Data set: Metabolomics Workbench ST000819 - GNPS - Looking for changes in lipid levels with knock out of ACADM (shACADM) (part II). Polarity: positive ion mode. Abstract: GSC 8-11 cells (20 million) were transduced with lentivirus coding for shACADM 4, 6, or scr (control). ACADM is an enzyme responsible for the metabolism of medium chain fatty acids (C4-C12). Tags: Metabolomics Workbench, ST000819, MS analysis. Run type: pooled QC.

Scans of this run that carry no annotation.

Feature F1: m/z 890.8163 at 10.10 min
Peak m/z   Abundance
=====================
890.8064   999
887.9319   5
579.5299   6
88.1133    151
59.0641    8

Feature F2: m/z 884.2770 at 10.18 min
Peak m/z   Abundance
=====================
884.2805   999
613.8958   40
612.8811   124
611.8765   156
611.4791   12
610.8824   19
581.8334   84
580.8247   217
579.8223   242
563.5065   12

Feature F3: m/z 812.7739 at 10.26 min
Peak m/z   Abundance
=====================
795.7309   88
595.5308   93
578.5155   86
551.5040   397
539.5007   999
524.4768   97
523.4779   98
357.2962   170
239.2358   93
184.0743   72

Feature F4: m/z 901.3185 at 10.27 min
Peak m/z   Abundance
=====================
901.3155   999
627.5283   20
613.8911   82
612.8832   202
597.8611   186
596.8549   340
595.8470   20
579.5249   21
578.5185   22
577.5132   21

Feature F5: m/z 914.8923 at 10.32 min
Peak m/z   Abundance
=====================
914.8978   98
897.7802   49
614.8962   39
613.8885   240
612.8824   576
611.8786   966
610.8707   999
609.8661   217
577.5649   28
565.5629   114

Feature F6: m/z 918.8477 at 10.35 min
Peak m/z   Abundance
=====================
615.8974   13
614.8958   190
613.8890   999
612.8850   122

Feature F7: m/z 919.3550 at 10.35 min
Peak m/z   Abundance
=====================
919.3496   999
916.4055   26
616.8986   11
615.9020   257
614.8920   839
613.8887   648
612.8868   118

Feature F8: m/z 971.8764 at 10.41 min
Peak m/z   Abundance
=====================
971.8736   999
936.6694   12
906.6342   12
905.7574   16
876.5914   7
846.5496   16
846.5173   7
89.1154    8
88.1135    100

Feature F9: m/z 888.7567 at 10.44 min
Peak m/z   Abundance
=====================
871.7724   293
629.5501   132
617.5494   157
615.5341   478
603.5331   399
601.5186   587
591.5328   408
589.5181   999
565.5181   376
563.5020   197

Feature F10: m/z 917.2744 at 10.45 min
Peak m/z   Abundance
=====================
614.8943   50
613.8915   585
612.8846   999
611.8774   90

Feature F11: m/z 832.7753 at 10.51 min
Peak m/z   Abundance
=====================
832.7679   999
815.7466   174
587.5342   194
573.4889   122
563.5370   65
561.5226   358
559.5067   232
537.5250   139
535.5081   154
509.4923   126

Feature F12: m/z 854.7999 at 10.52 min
Peak m/z   Abundance
=====================
854.7953   999
582.5421   24
581.5323   130
580.5281   181
579.5244   122
578.5204   47
555.5153   46
554.5107   93
553.5087   90
552.4998   55

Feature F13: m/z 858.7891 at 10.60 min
Peak m/z   Abundance
=====================
858.7833   999
841.7603   184
613.5579   90
589.5547   87
587.5405   114
585.5217   153
575.5016   319
537.5229   202
535.5057   99
509.4918   98

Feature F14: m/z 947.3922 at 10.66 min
Peak m/z   Abundance
=====================
947.3911   999
889.7493   79
645.9611   56
644.9291   96
643.9532   106
642.9317   79
629.5394   47
627.5361   95
605.5488   101
579.4976   61

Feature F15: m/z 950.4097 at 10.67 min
Peak m/z   Abundance
=====================
950.4033   999
890.7134   8
865.7617   14
646.9490   31
645.9446   383
644.9481   22
614.8883   17
613.8885   206
612.8899   16
612.8489   14

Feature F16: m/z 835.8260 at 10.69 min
Peak m/z   Abundance
=====================
818.7636   333
590.5554   225
576.5082   270
564.5408   999
563.5384   510
562.5270   935
561.5204   412
538.5255   472
537.5201   250
536.5117   357

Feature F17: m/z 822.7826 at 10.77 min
Peak m/z   Abundance
=====================
822.7823   999
805.7600   219
577.5425   122
565.5494   52
563.5398   315
551.5364   425
549.5236   677
537.5242   235
535.5099   108
523.5047   185

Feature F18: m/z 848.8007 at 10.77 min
Peak m/z   Abundance
=====================
848.7949   999
831.7814   127
589.5568   124
589.5296   75
577.5515   213
575.5377   384
563.5350   195
561.5233   160
551.5389   163
549.5178   223

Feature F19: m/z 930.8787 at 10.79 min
Peak m/z   Abundance
=====================
913.8200   272
659.5950   201
657.5806   636
633.5778   178
631.5644   999
629.5487   737
605.5482   569
603.5334   447
579.5317   145
577.5186   240

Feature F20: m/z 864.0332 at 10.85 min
Peak m/z   Abundance
=====================
846.7974   287
618.5867   37
604.5369   61
592.5716   51
590.5572   999
589.5535   437
578.5200   193
577.5159   110
564.5412   894
563.5383   460

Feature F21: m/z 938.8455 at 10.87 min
Peak m/z   Abundance
=====================
938.8563   999
921.8235   277
679.5620   37
655.5605   37
651.5322   51
639.5697   136
591.5699   239
589.5547   72
563.5362   109
88.1134    40

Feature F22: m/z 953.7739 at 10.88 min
Peak m/z   Abundance
=====================
953.7658   999
906.6502   12
876.5612   15
871.7676   915
868.7817   126
846.5452   29
601.5165   16
579.5434   11
59.0625    12

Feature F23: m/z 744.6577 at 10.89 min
Peak m/z   Abundance
=====================
744.6633   677
727.6337   15
727.5380   16
629.5457   43
603.5306   35
369.3509   999
257.2257   12
243.2147   13
184.0773   14
161.1314   19

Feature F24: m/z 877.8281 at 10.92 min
Peak m/z   Abundance
=====================
877.8195   999
860.8143   44
604.5455   60
603.5315   24
592.5373   24
590.5597   118
589.5569   51
578.5481   152
577.5546   54
430.3773   34

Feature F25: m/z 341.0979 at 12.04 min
Peak m/z   Abundance
=====================
341.0932   999
281.0402   24
265.0620   23
247.0492   36
229.0424   51
215.0189   19
165.0714   40
152.0617   36
102.1284   20
88.1135    56

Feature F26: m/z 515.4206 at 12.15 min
Peak m/z   Abundance
=====================
515.4139   999
455.2240   231
437.2132   97
414.2644   48
413.2661   21
329.2146   216
143.0159   175
116.1435   40
102.1292   44
88.1132    112

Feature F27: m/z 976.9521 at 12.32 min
Peak m/z   Abundance
=====================
976.9606   976
959.9360   144
731.7280   37
703.6948   999
677.6799   301
675.6637   151
649.6479   173
605.5480   73
577.5168   40
563.5393   54

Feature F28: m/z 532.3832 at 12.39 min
Peak m/z   Abundance
=====================
532.3848   238
515.4120   999
403.2333   13
347.2262   24
329.2144   335
161.0258   26
143.0157   268
115.0213   32
89.0062    18
55.0216    21

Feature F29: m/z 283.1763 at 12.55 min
Peak m/z   Abundance
=====================
265.2157   175
265.1805   302
227.0862   331
196.1436   260
171.0230   413
163.0259   213
162.9891   299
114.9615   999
102.9692   324
88.1143    184

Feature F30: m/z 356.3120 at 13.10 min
Peak m/z   Abundance
=====================
356.3160   913
339.3425   350
339.2453   61
339.2000   163
321.2782   57
253.1418   57
249.1862   70
227.1273   115
102.1283   198
88.1134    999

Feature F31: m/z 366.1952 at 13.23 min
Peak m/z   Abundance
=====================
366.1968   371
349.2645   22
349.1996   14
331.2532   46
314.9258   13
282.1824   20
279.0926   999
223.1064   28
201.0457   91
88.1134    616

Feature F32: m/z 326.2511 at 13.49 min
Peak m/z   Abundance
=====================
326.2468   999
309.2792   74
309.2190   990
291.1935   247
273.1840   63
265.9886   95
265.9550   59
175.1325   63
88.1132    925
59.0522    63

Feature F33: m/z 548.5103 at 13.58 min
Peak m/z   Abundance
=====================
548.5029   999
531.4772   152
531.4081   83
475.4135   998
419.3505   714
205.1213   27
167.0694   188
163.1120   47
149.0591   323
107.0498   138

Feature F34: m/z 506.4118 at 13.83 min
Peak m/z   Abundance
=====================
506.4188   514
471.2272   19
116.1437   999
102.1278   21
88.1135    221
74.0989    12

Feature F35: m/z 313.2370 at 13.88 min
Peak m/z   Abundance
=====================
296.2293   162
296.1935   68
295.2276   58
278.2209   47
269.0334   85
205.0858   302
149.0229   999
105.0292   48
91.0552    713
88.1133    39

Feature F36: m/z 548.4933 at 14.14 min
Peak m/z   Abundance
=====================
531.4744   149
531.4062   77
475.4138   999
419.3517   829
205.1219   30
167.0697   184
163.1105   49
149.0589   349
107.0498   142
88.1142    28

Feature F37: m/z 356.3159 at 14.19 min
Peak m/z   Abundance
=====================
356.3149   736
339.3429   363
339.2896   67
339.2509   48
339.1995   183
297.1538   68
249.1838   84
227.1265   132
102.1283   211
88.1132    999

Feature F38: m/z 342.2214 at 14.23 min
Peak m/z   Abundance
=====================
342.2231   483
325.3091   144
325.2748   114
325.1998   172
307.2635   108
307.1885   130
301.0737   97
279.2321   121
102.1283   99
88.1131    999

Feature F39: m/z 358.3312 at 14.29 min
Peak m/z   Abundance
=====================
358.3320   126
341.3589   32
341.2313   46
341.1910   41
341.0934   999
295.2266   23
256.9637   64
229.0417   40
102.1289   34
88.1133    231

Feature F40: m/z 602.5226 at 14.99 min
Peak m/z   Abundance
=====================
602.5143   999
585.5139   13
525.2156   9
212.1168   20
88.1130    432
88.0770    7

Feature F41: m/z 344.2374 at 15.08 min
Peak m/z   Abundance
=====================
327.2019   297
327.0778   999
327.0081   199
251.0464   35
250.9997   90
215.0245   57
174.9919   77
133.0861   43
98.9854    93
88.1134    87

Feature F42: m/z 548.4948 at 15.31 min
Peak m/z   Abundance
=====================
531.4761   145
531.4106   90
475.4146   999
419.3520   868
205.1223   33
167.0700   213
163.1115   53
149.0590   390
107.0492   151
88.1131    29

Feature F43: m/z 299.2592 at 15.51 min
Peak m/z   Abundance
=====================
282.2767   103
281.2463   178
263.2363   73
243.0637   408
238.9390   107
217.0800   73
187.0004   999
130.9382   743
96.9516    130
88.1139    108

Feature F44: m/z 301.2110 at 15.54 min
Peak m/z   Abundance
=====================
301.2124   280
284.2940   220
284.2663   106
284.1820   204
283.1684   99
241.0362   212
214.1556   135
180.9782   999
132.9345   52
88.1132    142

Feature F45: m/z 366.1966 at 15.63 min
Peak m/z   Abundance
=====================
366.1988   357
349.2981   16
331.2523   38
314.9248   16
296.9118   17
282.1806   13
279.0928   999
223.1081   20
201.0456   89
88.1134    594

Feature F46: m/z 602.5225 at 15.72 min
Peak m/z   Abundance
=====================
602.5161   999
585.4157   6
542.9090   15
212.1185   10
88.1133    403
88.0782    6

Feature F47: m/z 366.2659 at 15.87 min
Peak m/z   Abundance
=====================
366.2629   205
349.2994   22
349.2735   17
349.2394   15
349.1938   22
331.2540   46
279.0927   999
223.1067   27
201.0458   101
88.1134    604

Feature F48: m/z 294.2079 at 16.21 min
Peak m/z   Abundance
=====================
294.2098   999
277.1801   500
259.1190   141
235.1694   79
221.1164   698
203.1061   384
174.0080   83
161.0958   722
102.1284   128
88.1128    125

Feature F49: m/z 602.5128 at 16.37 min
Peak m/z   Abundance
=====================
602.5172   999
537.2560   16
525.9014   12
385.3193   5
212.1229   14
88.1132    437
88.0759    10

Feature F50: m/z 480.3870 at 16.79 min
Peak m/z   Abundance
=====================
463.3781   255
445.3661   187
427.3528   24
403.3561   17
399.3580   32
281.0527   16
177.0916   30
90.1201    40
89.1168    390
88.1136    999

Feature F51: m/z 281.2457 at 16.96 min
Peak m/z   Abundance
=====================
281.2438   818
263.2368   258
245.2267   179
239.1497   226
221.0499   445
161.0320   204
160.9873   999
151.0275   200
100.9763   254
98.9764    307

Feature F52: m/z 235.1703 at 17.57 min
Peak m/z   Abundance
=====================
235.1692   999
218.1103   24
179.1056   141
158.0128   22
133.9678   27
118.1229   322
101.1203   14
98.9764    16
86.0981    53
57.0739    39

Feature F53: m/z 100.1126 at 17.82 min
Peak m/z   Abundance
=====================
100.1147   999
83.0883    585
82.0690    25
72.0852    48
70.0668    18
59.0624    11
58.0675    46
55.0587    792
53.0485    26
53.0403    28

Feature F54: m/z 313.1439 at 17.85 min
Peak m/z   Abundance
=====================
313.1439   596
296.2272   214
296.1811   34
295.2258   49
278.2194   35
205.0843   381
149.0234   999
121.0297   43
91.0552    897
59.0644    53

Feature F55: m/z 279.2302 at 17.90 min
Peak m/z   Abundance
=====================
279.2283   114
219.0900   178
219.0532   282
205.0870   107
201.0466   923
159.0331   583
158.9967   700
149.0233   834
98.9767    999
88.1140    220

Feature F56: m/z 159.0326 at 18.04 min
Peak m/z   Abundance
=====================
159.0328   133
141.0935   116
141.0488   33
141.0051   29
98.9998    28
98.9771    999
97.0668    112
81.0721    44
71.9550    40
54.9895    158

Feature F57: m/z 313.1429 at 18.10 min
Peak m/z   Abundance
=====================
313.1461   600
296.2298   147
296.1492   41
295.2314   44
278.2192   65
239.0716   77
205.0855   309
149.0224   999
91.0562    739
59.0630    87

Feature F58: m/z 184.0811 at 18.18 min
Peak m/z   Abundance
=====================
184.0789   380
143.0546   599
143.0196   135
142.9911   80
124.0239   825
119.0160   77
101.1079   226
101.0086   601
84.0788    94
82.9993    999

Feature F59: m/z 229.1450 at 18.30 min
Peak m/z   Abundance
=====================
212.1279   350
212.0943   999
194.1581   369
187.1414   806
173.0983   380
169.0844   391
127.9529   674
127.0864   407
59.0626    661
55.0617    402

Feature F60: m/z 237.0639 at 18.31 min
Peak m/z   Abundance
=====================
219.0887   77
219.0521   234
219.0178   71
159.0314   319
158.9960   619
157.0548   23
136.9249   29
98.9762    999
88.1144    31
54.9898    28

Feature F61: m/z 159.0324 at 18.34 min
Peak m/z   Abundance
=====================
159.0330   61
141.0910   107
116.9834   16
99.9791    24
98.9762    999
97.0645    64
71.9533    55
56.9676    25
55.0235    13
54.9889    128

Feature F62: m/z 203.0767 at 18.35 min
Peak m/z   Abundance
=====================
203.0731   199
186.1119   219
173.1101   91
168.1030   101
151.0736   144
143.0547   999
143.0185   317
123.0789   107
101.0089   895
82.9993    918

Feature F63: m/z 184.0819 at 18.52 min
Peak m/z   Abundance
=====================
184.0793   500
143.0552   452
143.0196   144
125.1089   111
124.0248   608
101.1094   246
101.0096   547
84.0819    157
82.9992    999
59.0629    58
